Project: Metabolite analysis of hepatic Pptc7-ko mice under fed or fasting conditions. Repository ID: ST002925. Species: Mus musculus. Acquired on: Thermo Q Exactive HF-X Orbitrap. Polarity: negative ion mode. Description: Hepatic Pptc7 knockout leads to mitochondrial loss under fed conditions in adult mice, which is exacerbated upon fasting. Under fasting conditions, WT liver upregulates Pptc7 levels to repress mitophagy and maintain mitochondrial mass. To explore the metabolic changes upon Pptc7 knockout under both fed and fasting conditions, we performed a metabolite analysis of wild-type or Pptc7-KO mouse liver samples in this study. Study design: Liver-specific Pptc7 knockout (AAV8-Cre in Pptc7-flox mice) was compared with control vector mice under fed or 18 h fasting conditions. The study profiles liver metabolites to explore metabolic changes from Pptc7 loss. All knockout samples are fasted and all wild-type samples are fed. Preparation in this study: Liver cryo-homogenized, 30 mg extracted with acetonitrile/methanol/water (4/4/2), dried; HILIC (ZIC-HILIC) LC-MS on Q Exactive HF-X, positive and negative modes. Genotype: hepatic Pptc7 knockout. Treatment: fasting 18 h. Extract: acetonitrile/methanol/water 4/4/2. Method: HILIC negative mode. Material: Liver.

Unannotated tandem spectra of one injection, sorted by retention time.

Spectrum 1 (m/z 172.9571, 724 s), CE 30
# mz	rel_int
154.9465	999
172.9572	137
154.8218	11
76.9688	11

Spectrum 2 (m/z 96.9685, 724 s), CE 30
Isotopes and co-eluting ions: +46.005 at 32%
# mz	rel_int
78.9579	999
96.9685	226

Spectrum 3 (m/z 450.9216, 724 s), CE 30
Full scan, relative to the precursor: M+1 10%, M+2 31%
# mz	rel_int
59.0127	999
156.9899	986
254.9063	135
194.9391	78
172.9570	40
292.8620	40
310.8725	19
274.9060	19
370.8686	16
390.8397	15
292.9164	13
370.8396	12
352.8289	11

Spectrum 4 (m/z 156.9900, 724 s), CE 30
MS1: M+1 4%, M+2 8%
# mz	rel_int
59.0127	999
58.9834	21
59.0413	13

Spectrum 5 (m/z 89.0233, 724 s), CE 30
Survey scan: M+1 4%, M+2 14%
# mz	rel_int
89.0234	999
71.0126	25
87.0078	21

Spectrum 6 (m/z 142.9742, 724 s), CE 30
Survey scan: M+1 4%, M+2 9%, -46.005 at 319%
# mz	rel_int
59.0128	999
61.0169	812
116.0247	244
62.9844	227
78.0506	206

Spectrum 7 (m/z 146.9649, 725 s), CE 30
# mz	rel_int
61.9872	999
126.9829	25
71.0794	23

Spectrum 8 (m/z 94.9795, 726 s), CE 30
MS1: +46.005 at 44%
# mz	rel_int
76.9690	999
94.9796	330

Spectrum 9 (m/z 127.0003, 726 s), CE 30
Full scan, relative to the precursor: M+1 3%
# mz	rel_int
59.0128	999
85.8886	166
66.0018	150
61.9874	149

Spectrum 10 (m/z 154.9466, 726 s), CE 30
# mz	rel_int
59.0128	999
154.9467	144
58.9834	16
136.9360	11
59.0413	10

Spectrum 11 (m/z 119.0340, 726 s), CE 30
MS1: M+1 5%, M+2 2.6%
# mz	rel_int
59.6216	999
77.2399	924
77.2276	904
52.3928	873
83.1260	854

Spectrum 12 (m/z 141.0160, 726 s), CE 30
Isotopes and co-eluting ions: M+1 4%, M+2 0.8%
# mz	rel_int
59.0127	999
77.5142	81
115.3630	72
95.4298	71
93.2140	69
105.7232	69
127.5895	68
117.1984	66
81.0564	66
53.0336	62

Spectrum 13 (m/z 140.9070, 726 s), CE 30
# mz	rel_int
59.0127	999
71.4779	44
50.5027	42
138.6634	41
139.3882	41
63.4078	40
51.4124	40
68.1800	38
122.2178	37
61.7057	37
114.7240	36
76.7175	35
71.1705	35
68.5856	34

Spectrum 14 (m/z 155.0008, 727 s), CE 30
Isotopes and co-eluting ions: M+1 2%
# mz	rel_int
59.0127	999
58.9834	21
59.0413	14
136.9357	14

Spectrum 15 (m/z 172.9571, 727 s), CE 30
# mz	rel_int
154.9464	999
172.9571	143
76.9688	12
155.9458	10

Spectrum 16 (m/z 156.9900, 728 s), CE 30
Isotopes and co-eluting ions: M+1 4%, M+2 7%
# mz	rel_int
59.0127	999
58.9834	22
59.0413	14

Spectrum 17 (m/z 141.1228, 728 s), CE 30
# mz	rel_int
59.0127	999
106.1267	55
91.9496	50
122.9865	47
83.9892	45

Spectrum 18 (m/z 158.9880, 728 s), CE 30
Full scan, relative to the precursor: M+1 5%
# mz	rel_int
59.0127	999
61.0169	58
58.9834	22
61.9872	13
59.0430	11

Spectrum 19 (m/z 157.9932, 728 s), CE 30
# mz	rel_int
59.0128	999
60.0161	763
61.0170	15
58.9834	11

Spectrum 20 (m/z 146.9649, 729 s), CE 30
# mz	rel_int
61.9872	999
127.2486	38
118.3428	37
92.0103	35
59.7815	32
105.1884	32
103.2434	32
61.7435	31
52.0852	30
58.0708	29

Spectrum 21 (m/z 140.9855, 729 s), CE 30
# mz	rel_int
59.0127	999
52.9879	39
136.9834	39
72.0874	38
65.0038	36
73.8869	30

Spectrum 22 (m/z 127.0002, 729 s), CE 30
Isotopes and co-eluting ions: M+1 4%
# mz	rel_int
59.0127	999
75.9357	177

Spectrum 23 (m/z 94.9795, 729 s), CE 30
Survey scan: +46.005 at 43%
# mz	rel_int
76.9689	999
94.9795	397
76.9248	18
77.0117	15

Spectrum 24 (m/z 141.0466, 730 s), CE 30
# mz	rel_int
59.0127	999
64.0587	65
71.1857	63
52.2754	61
94.7861	58
70.5913	56
53.8526	55
109.2534	55
55.7376	53
69.2933	53
71.6409	47

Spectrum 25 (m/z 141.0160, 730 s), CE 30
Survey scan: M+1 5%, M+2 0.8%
# mz	rel_int
59.0127	999
71.0120	78
94.3443	65
106.4923	63
67.1210	62
81.5813	62
84.2701	60
68.3048	60
70.0411	59

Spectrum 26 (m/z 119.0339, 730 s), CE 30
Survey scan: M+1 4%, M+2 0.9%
# mz	rel_int
59.0128	999
95.9113	838
57.9392	766
81.9955	729

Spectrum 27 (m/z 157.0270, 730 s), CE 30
# mz	rel_int
59.0127	999
58.9834	14

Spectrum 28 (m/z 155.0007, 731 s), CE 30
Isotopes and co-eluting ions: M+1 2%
# mz	rel_int
59.0127	999
136.9359	13
58.9834	12

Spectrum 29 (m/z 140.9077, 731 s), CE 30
# mz	rel_int
59.0127	999
104.2628	48
117.4934	46
135.5715	46
121.1166	42
104.9012	40

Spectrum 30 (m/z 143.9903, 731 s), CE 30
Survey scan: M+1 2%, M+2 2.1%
# mz	rel_int
61.9872	999
85.8924	108
107.2899	97
62.4322	86
68.7567	86
73.1977	85
55.4172	85
69.4607	83
54.5771	82
71.6227	81
52.8357	79
108.7794	79
82.6000	79
81.1867	75
